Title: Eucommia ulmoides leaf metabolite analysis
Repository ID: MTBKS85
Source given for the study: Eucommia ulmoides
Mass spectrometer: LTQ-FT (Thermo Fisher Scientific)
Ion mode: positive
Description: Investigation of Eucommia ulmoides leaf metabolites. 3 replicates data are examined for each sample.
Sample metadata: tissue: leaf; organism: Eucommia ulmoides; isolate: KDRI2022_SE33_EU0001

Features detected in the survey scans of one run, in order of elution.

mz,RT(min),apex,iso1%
760.288,27.23,4.8e4,28
765.244,27.23,4.2e4,34
743.277,27.23,4.2e4,-
271.188,27.23,2.9e4,-
757.269,27.23,2.6e4,-
379.039,27.23,2.2e4,-
717.276,27.23,2.1e4,30
627.156,27.23,2.0e4,-
603.205,27.23,1.9e4,-
419.158,27.23,1.7e4,-
419.166,27.23,1.6e4,-
541.149,27.23,1.3e4,-
752.314,27.26,2.5e4,34
236.184,27.26,1.8e4,-
323.056,27.30,7.2e4,18
318.101,27.30,2.6e4,-
1172.305,27.30,2.5e4,59
323.049,27.30,1.8e4,-
761.251,27.30,1.4e4,-
556.239,27.34,2.4e4,-
561.195,27.37,2.4e4,-
753.259,27.44,7.6e4,31
748.303,27.44,6.5e4,38
1029.246,27.44,5.5e4,-
789.247,27.44,3.4e4,34
811.228,27.44,2.6e4,-
331.103,27.44,2.5e4,-
806.273,27.44,2.4e4,-
1443.340,27.44,2.4e4,79
753.221,27.44,1.8e4,44
713.266,27.44,1.4e4,-
383.097,27.44,1.3e4,-
753.245,27.44,1.3e4,-
758.209,27.47,3.2e4,51
741.183,27.59,7.3e4,48
741.169,27.59,1.7e4,46
1030.250,27.62,3.0e4,-
627.156,27.62,2.7e4,19
763.165,27.62,1.7e4,-
741.146,27.62,1.7e4,-
